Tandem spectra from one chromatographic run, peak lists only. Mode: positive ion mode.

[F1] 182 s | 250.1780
pk 123.0827 4.2
pk 124.0847 13.0
pk 166.1361 20.1
pk 167.1546 10.8
pk 204.1862 4.1
pk 208.1080 4.1
pk 208.1568 8.3
pk 208.1808 33.7
pk 215.1280 6.3
pk 250.1809 100.0

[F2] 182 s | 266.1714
pk 165.0063 50.6
pk 182.0506 53.2
pk 183.1817 100.0
pk 224.1330 59.0
pk 231.1034 44.9
pk 231.1213 67.4
pk 231.1335 44.9
pk 249.0894 62.2
pk 249.1375 93.3
pk 249.1652 62.2

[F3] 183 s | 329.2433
pk 80.9746 1.9
pk 98.9848 28.6
pk 174.9909 11.5
pk 176.9916 2.5
pk 250.9956 3.1
pk 251.0066 3.4
pk 253.0002 14.1
pk 253.0793 2.0
pk 312.3018 3.3
pk 329.2426 100.0

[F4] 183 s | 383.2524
pk 309.2121 3.5
pk 323.2245 100.0
pk 341.2375 3.4
pk 383.2529 27.3

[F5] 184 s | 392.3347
pk 149.0234 100.0
pk 150.0268 47.3
pk 167.0321 10.4
pk 168.0376 6.9
pk 204.1910 5.1
pk 234.2038 20.8
pk 271.9341 4.4
pk 280.1634 8.3
pk 351.3090 24.3
pk 392.3308 6.2

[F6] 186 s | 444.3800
pk 59.0624 9.3
pk 100.1112 14.8
pk 309.2114 18.1
pk 310.2131 35.9
pk 323.2244 29.2
pk 324.2281 100.0
pk 384.2451 11.5
pk 384.2605 9.9
pk 409.3780 6.9
pk 444.3800 34.2

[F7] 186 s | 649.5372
pk 184.0797 5.8
pk 305.2430 15.0
pk 323.2249 12.8
pk 323.2336 7.7
pk 324.2273 30.9
pk 367.2828 100.0
pk 608.4736 14.1
pk 608.5163 55.2
pk 614.2045 3.5

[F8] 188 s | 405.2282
pk 59.0622 3.0
pk 323.2301 56.3
pk 327.2891 12.1
pk 405.2341 100.0

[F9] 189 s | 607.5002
pk 323.2266 100.0
pk 341.2318 3.6
pk 487.2229 4.9
pk 607.4960 68.3

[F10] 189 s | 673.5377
pk 329.2437 100.0
pk 367.2844 17.2
pk 389.2625 5.2
pk 613.5002 5.3
pk 673.5361 64.4

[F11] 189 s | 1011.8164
pk 309.2111 7.8
pk 635.4964 3.7
pk 653.5051 3.4
pk 667.5201 100.0
pk 727.5416 14.0
pk 1011.8133 99.3

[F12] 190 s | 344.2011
pk 98.9851 22.4
pk 152.0614 5.4
pk 174.9927 14.8
pk 215.0243 7.6
pk 233.0390 4.6
pk 250.9992 17.8
pk 251.0414 4.9
pk 327.0096 33.9
pk 327.0815 100.0
pk 327.3275 3.9

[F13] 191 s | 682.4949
pk 324.1862 12.9
pk 324.2088 1.7
pk 327.2878 5.7
pk 338.2024 12.2
pk 398.2266 2.6
pk 430.2533 6.6
pk 608.4583 2.7
pk 622.4775 0.8
pk 664.4904 12.4
pk 682.4926 100.0

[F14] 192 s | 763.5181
pk 309.2132 17.1
pk 383.2499 7.1
pk 401.2608 8.0
pk 419.3674 4.9
pk 635.4935 14.4
pk 653.5034 16.8
pk 690.4616 12.0
pk 727.5142 4.8
pk 727.5464 21.1
pk 763.5161 100.0

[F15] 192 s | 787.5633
pk 184.0742 4.0
pk 309.2102 21.3
pk 383.2421 6.1
pk 401.2608 6.9
pk 443.2675 72.0
pk 635.4877 7.0
pk 653.5155 6.6
pk 667.5153 4.8
pk 727.5393 32.9
pk 787.5637 100.0

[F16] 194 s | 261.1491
pk 98.9766 100.0
pk 99.9814 27.1
pk 140.0028 20.1
pk 141.0032 15.8
pk 141.0428 18.2
pk 158.9981 16.5
pk 159.0327 20.4
pk 160.0013 15.3
pk 160.0378 23.5
pk 201.0611 23.8

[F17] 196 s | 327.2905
pk 80.9770 14.3
pk 98.9848 100.0
pk 152.0629 10.2
pk 174.9885 68.9
pk 206.9828 9.9
pk 215.0264 35.4
pk 233.0346 14.8
pk 233.0486 10.5
pk 251.0030 59.5
pk 327.2953 82.2

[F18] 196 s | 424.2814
pk 133.0831 7.2
pk 237.1478 48.3
pk 239.1492 31.8
pk 266.1468 9.2
pk 323.2265 100.0
pk 407.3401 25.0
pk 407.4002 7.8
pk 424.2837 98.7

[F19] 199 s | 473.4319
pk 88.0765 3.2
pk 88.1137 100.0
pk 413.2669 25.9
pk 473.4319 94.5

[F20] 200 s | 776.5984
pk 133.0861 8.1
pk 149.0238 38.0
pk 167.0353 9.1
pk 279.1636 14.7
pk 391.2834 100.0
pk 569.2510 6.4
pk 574.3802 7.8
pk 591.3621 10.2
pk 672.3511 30.7
pk 759.5176 7.4

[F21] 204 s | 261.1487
pk 98.9765 100.0
pk 99.9795 15.7
pk 140.0020 26.4
pk 141.0037 12.6
pk 141.0389 12.2
pk 158.9966 14.5
pk 159.0335 30.9
pk 159.9976 17.4
pk 160.0363 13.4
pk 201.0567 15.1

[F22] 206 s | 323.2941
pk 104.9930 11.9
pk 123.1156 8.8
pk 159.0287 9.1
pk 219.0597 8.6
pk 240.1971 17.9
pk 262.9824 53.0
pk 263.1384 9.4
pk 281.1892 9.7
pk 305.2777 15.2
pk 323.2950 100.0

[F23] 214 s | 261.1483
pk 98.9780 100.0
pk 99.9781 12.5
pk 99.9884 11.1
pk 140.0039 23.1
pk 141.0096 43.0
pk 141.0400 9.9
pk 158.9987 17.6
pk 160.0396 13.6
pk 201.0331 11.9
pk 201.0671 23.7

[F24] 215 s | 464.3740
pk 74.0984 100.0
pk 88.1141 17.8
pk 207.0257 34.2
pk 341.0152 68.0
pk 391.2932 18.8
pk 429.0666 34.4
pk 429.0908 94.1
pk 447.0925 20.1
pk 447.1268 30.1
pk 447.2968 29.0

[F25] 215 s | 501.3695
pk 59.0625 10.6
pk 59.0729 5.6
pk 323.2342 2.4
pk 441.1155 2.8
pk 441.2889 5.6
pk 501.3766 100.0

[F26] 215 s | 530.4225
pk 88.1136 56.5
pk 140.1246 3.4
pk 530.4254 100.0

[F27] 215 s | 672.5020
pk 227.1287 5.9
pk 252.1859 6.2
pk 381.2544 17.8
pk 399.2393 24.7
pk 467.3785 19.7
pk 637.4479 9.9
pk 655.4911 10.0
pk 672.5065 100.0

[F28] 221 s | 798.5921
pk 149.0228 23.2
pk 167.0339 7.6
pk 261.1474 4.2
pk 279.1600 7.4
pk 391.2845 100.0
pk 408.3140 3.4
pk 798.5809 17.4

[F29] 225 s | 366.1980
pk 88.1132 35.2
pk 201.0489 5.5
pk 227.1407 5.8
pk 274.2343 6.4
pk 279.0677 4.3
pk 279.0921 100.0
pk 279.1257 4.3
pk 366.2029 41.5

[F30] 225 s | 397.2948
pk 155.0322 8.3
pk 167.0014 2.9
pk 173.0411 26.1
pk 256.9699 3.6
pk 285.1624 10.3
pk 285.1753 7.5
pk 337.2296 12.2
pk 338.9724 8.2
pk 379.3906 8.7
pk 397.2927 100.0

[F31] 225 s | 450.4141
pk 59.0633 100.0
pk 60.0619 16.4
pk 60.0841 15.4
pk 149.0235 10.6
pk 151.0972 17.1
pk 167.0282 11.2
pk 347.3158 95.0
pk 433.2138 14.1
pk 433.3773 17.1
pk 450.4132 46.0

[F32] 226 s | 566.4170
pk 104.1094 2.0
pk 125.0029 0.8
pk 184.0727 15.4
pk 184.0961 0.7
pk 548.4125 10.1
pk 549.3184 2.3
pk 566.4201 100.0

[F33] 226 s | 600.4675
pk 405.3609 2.4
pk 405.3806 6.8
pk 406.3717 6.4
pk 407.3813 15.5
pk 413.2755 3.2
pk 415.2495 17.8
pk 471.3794 2.6
pk 547.3989 6.5
pk 583.4504 8.6
pk 600.4676 100.0

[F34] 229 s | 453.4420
pk 59.0635 25.6
pk 88.1140 9.7
pk 239.1487 9.5
pk 333.1412 18.1
pk 366.2169 11.7
pk 370.2023 12.3
pk 393.1879 23.9
pk 393.3837 12.2
pk 436.3726 19.7
pk 453.4393 100.0

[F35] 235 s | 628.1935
pk 223.0655 23.3
pk 266.9999 22.9
pk 281.0527 19.6
pk 297.0827 9.5
pk 341.0188 17.3
pk 355.0712 100.0
pk 371.1029 92.1
pk 429.0875 13.4
pk 445.1213 25.7
pk 628.1984 69.1

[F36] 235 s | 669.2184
pk 59.0622 100.0
pk 278.1947 23.1
pk 279.0866 53.9
pk 279.0983 38.5
pk 279.1883 7.7
pk 413.2555 18.7
pk 609.2600 45.5

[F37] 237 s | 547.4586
pk 292.2027 5.8
pk 489.2510 3.0
pk 512.4178 3.7
pk 530.4308 100.0
pk 547.4593 27.2

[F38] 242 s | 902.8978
pk 767.2896 6.1
pk 768.2927 6.1
pk 807.3212 4.3
pk 808.3250 4.8
pk 885.3677 60.6
pk 886.3698 100.0
pk 887.3727 3.6

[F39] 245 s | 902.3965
pk 649.2117 4.8
pk 689.2426 5.6
pk 767.2897 13.2
pk 807.3223 10.7
pk 885.3679 100.0
pk 886.3688 5.7
pk 902.3959 11.3

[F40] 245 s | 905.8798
pk 768.2944 3.1
pk 769.2944 3.6
pk 770.2892 4.0
pk 810.3129 3.1
pk 885.3673 34.7
pk 886.3671 62.8
pk 887.3745 39.4
pk 888.3796 100.0
pk 889.3788 56.9
pk 905.8777 26.8

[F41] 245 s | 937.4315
pk 767.2991 6.3
pk 885.3662 100.0
pk 886.3579 6.6
pk 886.3880 5.2
pk 902.3753 12.7
pk 902.4141 4.8
pk 903.4066 5.1
pk 907.3408 4.0
pk 937.4239 10.8

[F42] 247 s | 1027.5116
pk 143.1539 100.0
pk 907.3280 5.1
pk 907.3549 3.9
pk 967.3131 8.0
pk 967.3575 60.9
pk 967.3987 8.0
pk 986.3542 5.4
pk 1027.5248 45.8

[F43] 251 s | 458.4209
pk 88.1130 62.5
pk 173.0418 14.9
pk 286.1736 16.1
pk 329.1873 12.1
pk 385.2459 13.8
pk 397.2941 14.2
pk 398.2989 100.0
pk 441.2923 9.5
pk 441.3152 22.6
pk 458.4211 48.8

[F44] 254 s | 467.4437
pk 76.0797 8.9
pk 149.0234 10.9
pk 300.1671 8.8
pk 364.2191 9.7
pk 366.1745 9.8
pk 366.2323 100.0
pk 379.2135 14.9
pk 380.2353 12.4
pk 407.2558 23.1
pk 411.2557 13.6

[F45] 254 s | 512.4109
pk 88.1140 23.4
pk 245.1534 4.1
pk 285.1835 4.6
pk 313.1763 5.8
pk 327.2023 16.2
pk 341.2484 9.6
pk 351.2591 4.6
pk 369.2435 22.1
pk 425.3080 62.1
pk 512.4146 100.0

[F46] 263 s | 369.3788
pk 57.0749 2.3
pk 88.1110 2.8
pk 313.1869 3.9
pk 324.3279 70.7
pk 352.3330 4.8
pk 369.3843 100.0

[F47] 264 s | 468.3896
pk 88.1100 4.8
pk 88.1199 3.2
pk 133.0863 9.7
pk 167.1511 2.7
pk 177.1154 4.6
pk 283.1739 44.8
pk 433.3999 4.3
pk 451.3707 18.6
pk 451.3956 3.6
pk 468.3860 100.0

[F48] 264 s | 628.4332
pk 88.1113 2.5
pk 104.1090 2.3
pk 133.0895 1.7
pk 371.0889 1.4
pk 485.3447 3.8
pk 569.3637 33.8
pk 587.4183 27.3
pk 611.4918 8.5
pk 626.4311 1.8
pk 628.4296 100.0

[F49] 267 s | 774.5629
pk 184.0736 19.9
pk 756.5542 64.8
pk 774.5601 100.0

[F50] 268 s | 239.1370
pk 84.0835 19.3
pk 105.0366 48.2
pk 127.0535 22.0
pk 128.0363 13.8
pk 155.0468 15.2
pk 163.0740 100.0
pk 170.0799 27.5
pk 197.0876 51.3
pk 197.1042 12.5
pk 197.1421 15.9

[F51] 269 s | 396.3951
pk 59.0632 100.0
pk 338.3437 20.1
pk 396.3969 85.3

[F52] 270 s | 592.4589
pk 135.1182 3.2
pk 255.2085 16.5
pk 311.2723 6.1
pk 337.1867 8.2
pk 395.3696 100.0
pk 530.2648 4.0
pk 557.4731 4.1
pk 575.4177 7.2
pk 592.4612 76.6

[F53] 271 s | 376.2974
pk 130.0826 1.0
pk 256.9683 15.3
pk 257.9712 5.7
pk 293.1484 6.1
pk 293.1653 3.0
pk 316.0068 4.7
pk 341.2946 7.4
pk 359.2950 6.7
pk 376.3012 100.0

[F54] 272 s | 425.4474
pk 88.0775 6.1
pk 88.1140 100.0
pk 102.1306 3.7
pk 239.1441 3.1
pk 365.3454 4.3
pk 369.2457 3.4
pk 408.3353 3.6
pk 425.4486 20.6

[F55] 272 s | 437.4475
pk 88.1139 17.5
pk 100.1133 81.2
pk 149.0237 29.6
pk 150.0319 11.2
pk 241.1198 9.5
pk 280.1603 6.2
pk 377.2914 50.3
pk 391.2853 6.1
pk 392.2897 30.1
pk 437.4452 100.0

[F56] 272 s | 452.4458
pk 88.1143 75.7
pk 239.1473 20.1
pk 376.2871 13.5
pk 390.2499 13.7
pk 392.2645 17.2
pk 411.3318 7.0
pk 435.3692 18.1
pk 435.3810 18.1
pk 435.4178 19.9
pk 452.4433 100.0

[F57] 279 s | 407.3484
pk 149.0203 2.6
pk 184.0751 2.9
pk 241.0539 4.9
pk 242.9894 6.6
pk 251.2183 2.5
pk 262.2149 2.6
pk 288.1355 2.7
pk 303.0643 3.7
pk 324.1855 2.9
pk 407.3483 100.0

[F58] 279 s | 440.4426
pk 88.1145 35.2
pk 113.1474 8.9
pk 123.1155 6.9
pk 137.1291 8.2
pk 295.3011 9.2
pk 353.2112 8.1
pk 353.2259 18.4
pk 405.3720 8.2
pk 423.3884 8.9
pk 423.4207 100.0

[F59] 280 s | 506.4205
pk 88.1133 81.8
pk 116.1464 3.1
pk 433.3894 5.8
pk 506.4221 100.0

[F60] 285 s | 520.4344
pk 88.1197 6.9
pk 100.1115 3.9
pk 102.1283 100.0
pk 129.1413 5.1
pk 130.1612 6.7
pk 184.0730 29.6
pk 355.0595 7.7
pk 414.2587 8.3
pk 460.2652 5.0
pk 520.4399 64.9

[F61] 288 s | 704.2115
pk 283.0495 14.5
pk 343.0183 18.6
pk 355.0721 20.9
pk 356.0654 11.7
pk 357.0653 11.7
pk 372.1020 11.6
pk 373.0998 21.7
pk 431.0905 22.5
pk 447.1201 20.2
pk 704.2125 100.0

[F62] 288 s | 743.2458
pk 59.0635 12.1
pk 104.1041 1.0
pk 184.0753 6.9
pk 262.1833 1.6
pk 283.2838 6.8
pk 413.2548 22.1
pk 683.2462 2.6
pk 743.2376 100.0

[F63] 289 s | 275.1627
pk 98.9810 11.0
pk 113.9497 64.8
pk 131.9644 8.2
pk 154.9326 8.2
pk 154.9779 100.0
pk 155.9797 8.3
pk 173.1325 8.7
pk 174.0102 12.4
pk 214.9969 24.3
pk 256.9688 94.2

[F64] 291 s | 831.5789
pk 184.0741 4.7
pk 283.0185 6.6
pk 301.1469 2.9
pk 413.2660 88.3
pk 441.2958 87.4
pk 686.4913 4.7
pk 769.8595 2.9
pk 831.5884 100.0

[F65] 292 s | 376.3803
pk 71.0875 6.0
pk 88.1137 8.2
pk 107.0684 7.1
pk 120.0803 12.5
pk 138.0896 17.8
pk 293.2404 7.2
pk 341.3072 12.4
pk 359.3141 9.1
pk 359.3502 100.0
pk 376.3826 23.0

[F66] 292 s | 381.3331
pk 88.1141 6.0
pk 102.1313 5.0
pk 172.9421 9.0
pk 214.9887 6.7
pk 216.9329 5.7
pk 260.9256 4.6
pk 260.9521 9.4
pk 276.9961 4.1
pk 280.1009 7.3
pk 381.3321 100.0

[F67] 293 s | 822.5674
pk 184.0729 16.2
pk 804.5508 43.8
pk 822.5576 100.0

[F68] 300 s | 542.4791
pk 88.1135 8.8
pk 196.9720 9.3
pk 206.9988 8.8
pk 222.9902 8.8
pk 225.0052 39.2
pk 235.0270 19.9
pk 495.2970 8.6
pk 507.3360 100.0
pk 525.3425 11.8
pk 525.4392 12.7

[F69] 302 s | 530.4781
pk 88.1137 22.3
pk 370.2545 36.2
pk 395.3046 21.4
pk 397.2320 63.3
pk 398.2457 71.0
pk 410.3125 29.0
pk 413.2650 22.8
pk 438.3244 46.9
pk 495.2855 20.9
pk 530.4777 100.0

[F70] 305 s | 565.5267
pk 59.0639 40.8
pk 175.1495 12.1
pk 383.3475 10.7
pk 427.3440 15.1
pk 448.2063 15.5
pk 505.3683 16.4
pk 533.4286 66.9
pk 547.4381 29.9
pk 550.4639 17.2
pk 565.5256 100.0

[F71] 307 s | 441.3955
pk 88.1144 35.9
pk 101.0622 76.8
pk 129.0562 57.9
pk 381.3981 49.8
pk 383.3135 49.9
pk 385.2273 100.0
pk 423.3697 78.6
pk 423.3885 52.4
pk 424.3804 39.4
pk 424.4304 26.2

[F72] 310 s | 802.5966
pk 184.0720 35.9
pk 784.5866 100.0

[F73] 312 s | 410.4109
pk 59.0626 22.3
pk 88.1141 24.0
pk 149.0234 78.2
pk 150.0282 63.8
pk 151.0272 43.2
pk 167.0273 15.1
pk 169.0419 15.2
pk 393.2891 100.0
pk 393.3704 38.1
pk 410.4093 75.8

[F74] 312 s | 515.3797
pk 59.0633 22.2
pk 88.1147 3.5
pk 100.1128 7.6
pk 414.2560 3.8
pk 432.2267 34.0
pk 442.3747 66.1
pk 455.2617 16.1
pk 455.3151 16.1
pk 480.3839 20.7
pk 515.3771 100.0

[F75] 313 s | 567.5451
pk 59.0635 39.0
pk 184.0734 100.0
pk 413.8026 28.8
pk 426.3999 82.8
pk 429.3258 83.1
pk 450.4351 33.8
pk 506.3713 33.2
pk 507.1942 15.9
pk 549.4071 41.5
pk 558.4050 12.5

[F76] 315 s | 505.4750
pk 59.0629 2.5
pk 123.1162 2.7
pk 195.1090 1.8
pk 366.3379 3.6
pk 404.3828 1.6
pk 432.3828 10.9
pk 432.4024 3.9
pk 487.4100 2.5
pk 503.8658 3.4
pk 505.4721 100.0

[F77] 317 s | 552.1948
pk 207.0309 22.3
pk 223.0616 30.8
pk 267.0033 27.9
pk 281.0536 42.6
pk 341.0210 33.8
pk 355.0714 84.8
pk 371.1013 97.5
pk 386.9730 23.6
pk 445.1241 31.2
pk 552.1953 100.0

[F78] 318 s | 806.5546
pk 184.0727 14.4
pk 415.2687 1.3
pk 537.3480 1.2
pk 550.3535 1.3
pk 621.4440 1.6
pk 650.4431 1.4
pk 661.4699 12.3
pk 665.4794 1.6
pk 724.5442 4.8
pk 806.5596 100.0

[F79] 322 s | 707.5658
pk 184.0724 1.2
pk 494.4914 2.1
pk 500.4843 0.9
pk 518.4948 1.2
pk 524.5037 14.1
pk 648.4944 24.0
pk 707.5691 100.0

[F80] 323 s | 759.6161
pk 184.0731 60.6
pk 185.0777 5.0
pk 701.5612 100.0

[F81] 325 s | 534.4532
pk 88.0786 3.3
pk 88.1142 60.6
pk 143.1549 3.1
pk 199.1689 2.0
pk 363.1631 2.6
pk 363.1834 2.0
pk 397.0475 2.9
pk 519.4532 1.9
pk 534.4521 100.0

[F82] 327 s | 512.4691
pk 85.0311 4.9
pk 88.1134 4.1
pk 89.0598 6.0
pk 133.0853 8.8
pk 327.2032 42.8
pk 383.2663 5.2
pk 471.3286 4.3
pk 477.3783 4.3
pk 495.3931 3.8
pk 512.4634 100.0

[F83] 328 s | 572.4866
pk 59.0627 3.9
pk 88.1141 27.9
pk 121.1066 3.1
pk 182.1930 5.3
pk 414.2645 5.7
pk 414.2771 3.8
pk 537.4543 6.5
pk 537.5114 8.7
pk 554.5092 4.0
pk 572.4909 100.0

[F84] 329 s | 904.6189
pk 627.5336 100.0
pk 887.5648 15.2

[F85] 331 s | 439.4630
pk 59.0616 15.5
pk 88.1134 95.6
pk 338.2009 9.2
pk 352.2487 9.4
pk 352.3514 35.2
pk 379.2393 12.2
pk 396.2909 7.5
pk 398.2855 20.0
pk 422.3527 18.8
pk 439.4576 100.0

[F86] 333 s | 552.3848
pk 91.0566 6.0
pk 119.0860 58.2
pk 227.1067 25.1
pk 305.1565 24.3
pk 345.1855 52.0
pk 361.2135 23.7
pk 401.2491 9.9
pk 423.2381 25.9
pk 479.2977 15.3
pk 552.3853 100.0

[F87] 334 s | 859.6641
pk 184.0729 12.7
pk 283.0174 15.4
pk 413.2640 9.0
pk 469.3268 9.4
pk 577.5173 7.9
pk 599.4901 3.3
pk 599.5275 1.9
pk 799.5144 2.8
pk 841.6559 2.4
pk 859.6557 100.0

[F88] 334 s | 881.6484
pk 286.9872 2.5
pk 490.3799 1.8
pk 603.5321 10.5
pk 604.5336 51.1
pk 698.5749 15.4
pk 780.5480 3.3
pk 822.5690 27.0
pk 864.5587 6.2
pk 864.5934 2.7
pk 881.6432 100.0

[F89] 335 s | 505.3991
pk 59.0631 9.6
pk 59.0689 1.2
pk 114.0891 0.9
pk 505.4052 100.0

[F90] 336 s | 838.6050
pk 184.0726 15.4
pk 578.5255 3.8
pk 753.5321 3.1
pk 756.5707 3.6
pk 780.5512 100.0

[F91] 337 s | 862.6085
pk 184.0729 10.1
pk 804.5540 100.0
pk 862.6105 22.7

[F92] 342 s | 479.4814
pk 88.0781 3.6
pk 88.1134 100.0
pk 89.1166 19.5
pk 479.4836 10.7

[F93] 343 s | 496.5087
pk 88.1114 7.5
pk 100.1126 3.9
pk 104.1089 7.4
pk 151.1441 4.1
pk 184.0750 41.0
pk 414.2652 8.5
pk 478.3295 5.5
pk 479.4152 9.1
pk 479.4781 100.0
pk 496.5110 27.9

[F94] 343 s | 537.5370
pk 59.0621 100.0
pk 88.1159 84.1
pk 146.1513 84.2
pk 197.1540 27.9
pk 264.2605 32.4
pk 327.0738 54.0
pk 474.3941 86.7
pk 505.4290 67.1
pk 519.4823 45.4

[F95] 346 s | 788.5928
pk 184.0736 100.0
pk 313.2749 12.2
pk 339.2905 11.7
pk 515.3206 3.0
pk 577.5179 21.2
pk 595.5267 3.2
pk 647.4943 4.8
pk 730.5331 98.7
pk 770.6165 6.4
pk 780.5596 4.6

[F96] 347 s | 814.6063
pk 184.0733 15.6
pk 756.5556 100.0

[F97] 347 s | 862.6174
pk 184.0734 11.7
pk 520.5082 8.5
pk 804.5546 100.0
pk 844.6160 11.3
pk 862.6161 32.3

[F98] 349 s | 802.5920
pk 146.9818 4.2
pk 184.0737 7.6
pk 597.4924 9.8
pk 619.4694 99.7
pk 743.4634 100.0
pk 799.9763 3.8

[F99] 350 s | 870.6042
pk 184.0735 12.4
pk 593.5308 2.2
pk 783.5498 3.2
pk 783.5792 3.6
pk 802.5323 2.0
pk 811.5306 2.0
pk 812.6046 2.1
pk 852.5288 1.2
pk 867.8200 3.0
pk 870.5958 100.0

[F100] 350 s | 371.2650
pk 59.0634 24.4
pk 129.0547 5.3
pk 162.9475 11.1
pk 264.2747 23.3
pk 268.2548 6.1
pk 354.2611 5.3
pk 354.3727 5.3
pk 362.2478 4.7
pk 362.2633 24.0
pk 371.2660 100.0

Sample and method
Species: Mus musculus
Material: plasma
Health: control
Genotype: db/m
Enos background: +/+
Dataset: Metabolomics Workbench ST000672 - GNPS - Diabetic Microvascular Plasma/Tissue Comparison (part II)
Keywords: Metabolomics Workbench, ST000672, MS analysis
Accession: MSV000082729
